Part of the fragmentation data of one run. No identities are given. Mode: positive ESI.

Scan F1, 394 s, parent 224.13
|Product m/z|abundance|
|:-:|:-:|
|92.9289|19|
|110.0489|6|
|121.1009|8|
|164.1550|6|
|164.8622|36|
|167.0753|9|
|177.9927|90|
|178.9744|63|
|182.9513|100|
|197.0439|9|
|200.9342|7|
|206.1626|23|
|207.0042|36|
|212.1661|9|

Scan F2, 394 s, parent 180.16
|Product m/z|abundance|
|:-:|:-:|
|87.9832|12|
|98.1217|3|
|120.1150|10|
|134.1132|5|
|135.9985|6|
|137.1387|8|
|138.0826|4|
|139.0075|17|
|143.9772|9|
|148.1842|6|
|149.0638|5|
|151.0046|8|
|162.0455|18|
|162.9978|100|

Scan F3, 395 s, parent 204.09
|Product m/z|abundance|
|:-:|:-:|
|125.8333|2|
|128.9363|5|
|129.8871|4|
|133.9598|3|
|147.8951|31|
|158.1000|23|
|161.9333|41|
|163.0755|45|
|168.8975|9|
|177.0419|4|
|180.0555|5|
|186.0126|100|
|187.0369|88|
|195.0403|4|

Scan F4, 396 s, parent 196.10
|Product m/z|abundance|
|:-:|:-:|
|80.9843|7|
|89.0681|7|
|98.1280|6|
|135.0168|7|
|149.9091|11|
|153.1323|6|
|154.8688|95|
|160.9618|29|
|167.9894|5|
|169.1300|5|
|172.8435|5|
|178.0556|33|
|178.9908|100|
|187.1297|4|

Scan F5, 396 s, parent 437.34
|Product m/z|abundance|
|:-:|:-:|
|309.1487|2|
|311.0534|3|
|323.0985|8|
|368.7710|4|
|380.0884|5|
|390.2754|4|
|391.0019|26|
|392.0298|100|
|395.8068|3|
|419.1761|5|
|419.8853|13|
|420.7307|2|
|428.2204|10|
|428.8089|8|

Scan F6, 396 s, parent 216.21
|Product m/z|abundance|
|:-:|:-:|
|84.0582|10|
|127.1139|8|
|147.9918|7|
|156.0910|15|
|160.0079|11|
|161.1721|15|
|163.0693|13|
|170.0280|10|
|171.1319|14|
|174.8017|100|
|195.0852|25|
|198.0190|58|
|199.0519|54|
|206.7616|24|

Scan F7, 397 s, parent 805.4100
|Product m/z|abundance|
|:-:|:-:|
|233.2070|21|
|405.0126|9|
|483.7558|7|
|541.2438|8|
|624.6430|14|
|630.2368|18|
|657.2309|14|
|658.2551|12|
|665.0361|6|
|757.3629|21|
|761.3557|33|
|775.6228|7|
|786.9538|60|
|787.6810|100|

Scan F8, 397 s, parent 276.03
|Product m/z|abundance|
|:-:|:-:|
|85.9749|9|
|187.0930|17|
|203.9560|7|
|221.0670|12|
|229.8136|12|
|232.0777|12|
|233.9346|26|
|234.8277|100|
|244.1998|8|
|247.8286|21|
|257.0807|12|
|258.2549|15|
|258.8799|32|
|263.7355|16|

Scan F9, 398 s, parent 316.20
|Product m/z|abundance|
|:-:|:-:|
|199.0421|7|
|201.2457|4|
|227.0815|100|
|234.2531|6|
|238.9288|6|
|263.0317|73|
|271.0890|10|
|274.0932|4|
|275.0945|7|
|287.9879|4|
|296.8943|3|
|298.3481|40|
|307.2124|6|
|310.1517|8|

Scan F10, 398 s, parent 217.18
|Product m/z|abundance|
|:-:|:-:|
|72.8999|17|
|80.8920|21|
|98.8960|19|
|126.9051|25|
|144.8540|17|
|157.0459|13|
|170.8464|49|
|172.0256|15|
|173.0114|24|
|175.0215|50|
|175.9811|21|
|188.9868|26|
|198.9598|100|
|199.9415|13|

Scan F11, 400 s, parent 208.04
|Product m/z|abundance|
|:-:|:-:|
|136.1543|9|
|149.0014|31|
|160.9862|13|
|162.0899|14|
|166.0527|10|
|166.9463|100|
|175.0678|10|
|178.0753|10|
|181.1753|11|
|185.0049|30|
|187.0795|11|
|190.1137|32|
|191.1655|27|
|199.0060|26|

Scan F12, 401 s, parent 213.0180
|Product m/z|abundance|
|:-:|:-:|
|88.0025|18|
|136.8292|19|
|141.0183|14|
|158.0306|100|
|167.8957|15|
|171.1784|13|
|173.0924|90|
|177.2238|14|
|181.1535|12|
|190.8704|13|
|195.2518|31|
|196.0257|87|
|197.0627|62|
|202.0088|26|

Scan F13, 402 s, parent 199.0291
|Product m/z|abundance|
|:-:|:-:|
|68.9456|37|
|80.9521|42|
|82.9217|76|
|92.9395|23|
|94.9356|30|
|96.9616|72|
|99.9783|27|
|106.9932|44|
|110.9620|32|
|113.9333|27|
|120.9683|34|
|157.9544|100|
|180.0887|21|
|181.0925|57|

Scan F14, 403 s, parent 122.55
|Product m/z|abundance|
|:-:|:-:|
|60.0403|25|
|94.9683|100|
|103.9296|96|
|104.9425|22|
|110.0330|72|
|110.9686|19|

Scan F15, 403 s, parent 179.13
|Product m/z|abundance|
|:-:|:-:|
|87.9574|5|
|103.0368|38|
|117.0768|44|
|121.0643|9|
|125.1143|4|
|132.9768|8|
|135.0771|14|
|137.1254|44|
|137.9290|24|
|151.0962|7|
|152.0038|10|
|160.9117|100|
|162.0278|13|
|166.9069|10|

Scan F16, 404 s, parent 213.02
|Product m/z|abundance|
|:-:|:-:|
|87.9326|9|
|118.9513|7|
|121.0665|5|
|124.9135|4|
|153.1084|5|
|166.8210|100|
|168.1214|3|
|171.1292|6|
|172.0452|14|
|177.1253|6|
|180.9902|4|
|185.0295|5|
|194.1785|11|
|195.0357|60|

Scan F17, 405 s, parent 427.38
|Product m/z|abundance|
|:-:|:-:|
|128.9417|17|
|249.0914|4|
|251.2081|5|
|268.9902|100|
|284.0825|3|
|287.0482|41|
|301.1863|8|
|339.1039|4|
|350.7336|3|
|373.3550|3|
|380.9351|18|
|409.1395|14|
|410.1984|9|
|418.8857|9|

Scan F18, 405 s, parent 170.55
|Product m/z|abundance|
|:-:|:-:|
|71.8933|14|
|88.0441|2|
|88.9174|100|
|124.9559|3|
|126.9448|4|
|128.9198|4|
|130.0025|3|
|138.0762|5|
|143.1461|4|
|149.9982|9|
|152.0244|17|
|152.9581|13|
|161.0030|4|
|166.9648|3|

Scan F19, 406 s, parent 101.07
|Product m/z|abundance|
|:-:|:-:|
|55.9298|2|
|56.9022|3|
|57.8972|2|
|58.9162|35|
|59.8868|100|
|72.9706|10|
|74.0092|4|
|82.9205|30|
|83.8763|4|

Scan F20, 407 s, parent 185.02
|Product m/z|abundance|
|:-:|:-:|
|103.0195|8|
|111.0300|3|
|120.8897|5|
|122.9029|6|
|139.0968|8|
|141.0345|29|
|142.9583|3|
|143.8801|100|
|149.0425|21|
|157.1512|3|
|164.2146|18|
|167.0801|67|
|168.0995|17|
|176.2280|14|

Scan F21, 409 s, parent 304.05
|Product m/z|abundance|
|:-:|:-:|
|194.0070|13|
|218.9574|27|
|240.9131|12|
|248.1403|27|
|260.7057|33|
|262.1859|18|
|262.9034|100|
|264.0054|13|
|267.9608|33|
|268.9985|30|
|274.0463|16|
|286.2542|51|
|287.1025|100|
|295.3095|41|

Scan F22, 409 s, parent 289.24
|Product m/z|abundance|
|:-:|:-:|
|107.0055|8|
|126.9293|8|
|145.1357|17|
|158.1603|14|
|158.9868|10|
|166.0327|8|
|220.1896|16|
|243.0965|21|
|247.1476|9|
|247.9144|39|
|262.2797|14|
|270.9349|100|
|272.2320|18|
|279.8864|20|

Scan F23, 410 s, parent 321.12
|Product m/z|abundance|
|:-:|:-:|
|149.0647|46|
|156.1995|21|
|185.0180|7|
|191.1577|10|
|261.0483|28|
|274.9529|35|
|277.8072|16|
|279.9650|33|
|285.1130|42|
|303.1562|100|
|303.9120|26|
|305.2774|24|
|312.0588|26|
|314.7157|12|

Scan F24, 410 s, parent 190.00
|Product m/z|abundance|
|:-:|:-:|
|139.0091|9|
|144.9679|11|
|148.8981|70|
|151.0658|8|
|158.0255|11|
|159.8578|14|
|162.1452|49|
|165.8814|8|
|166.8872|6|
|169.1234|24|
|172.1219|100|
|173.0563|25|
|177.9059|7|
|181.0712|47|

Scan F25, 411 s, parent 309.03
|Product m/z|abundance|
|:-:|:-:|
|191.1586|23|
|200.1659|16|
|229.1397|21|
|262.9525|100|
|267.0712|16|
|267.8739|71|
|272.8812|17|
|274.1399|22|
|282.0835|17|
|283.2519|27|
|290.2192|20|
|291.0125|82|
|297.2015|21|
|299.7856|55|

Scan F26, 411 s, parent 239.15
|Product m/z|abundance|
|:-:|:-:|
|88.8811|56|
|132.9374|100|
|151.0228|10|
|160.9465|7|
|162.9837|26|
|167.1066|7|
|177.1189|34|
|178.9710|7|
|189.1965|20|
|195.1483|20|
|197.0324|32|
|197.9039|12|
|203.2092|11|
|220.9597|72|

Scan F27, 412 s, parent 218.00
|Product m/z|abundance|
|:-:|:-:|
|83.0048|18|
|88.1257|10|
|143.0569|18|
|155.0323|40|
|172.0324|38|
|173.0839|19|
|175.9954|27|
|176.8713|100|
|190.1644|17|
|194.9520|20|
|199.1972|28|
|199.9780|76|
|201.2247|54|
|205.8232|10|

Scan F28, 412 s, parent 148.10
|Product m/z|abundance|
|:-:|:-:|
|69.9167|3|
|88.0000|5|
|88.9167|3|
|89.9522|10|
|97.9630|11|
|101.0000|6|
|101.9847|43|
|103.9167|6|
|119.8663|9|
|120.8390|35|
|129.9323|43|
|138.8788|100|

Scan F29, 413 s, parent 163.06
|Product m/z|abundance|
|:-:|:-:|
|88.9875|4|
|90.9337|9|
|107.0150|6|
|114.9976|6|
|116.9094|66|
|119.9678|5|
|120.9147|100|
|121.9217|38|
|127.0544|4|
|134.9584|4|
|138.9413|4|
|139.9722|7|
|144.9221|5|
|147.0415|4|

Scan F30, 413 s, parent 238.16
|Product m/z|abundance|
|:-:|:-:|
|126.1402|18|
|150.9960|7|
|152.0723|14|
|175.0198|17|
|192.0871|22|
|192.9584|100|
|194.9043|20|
|196.8313|23|
|202.1717|16|
|208.0754|7|
|210.0423|11|
|219.1709|18|
|220.0055|79|
|221.0957|70|

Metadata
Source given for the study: sea water
Instrument: TSQ Vantage (Thermo Scientific)
Method: reverse phase LC, TSQ Vantage SRM, ESI
Setting: coastal bay, surface water
Material: surface seawater
Data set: MetaboLights MTBLS293 - GNPS Metabolites from surface seawater collected in Narragansett Bay
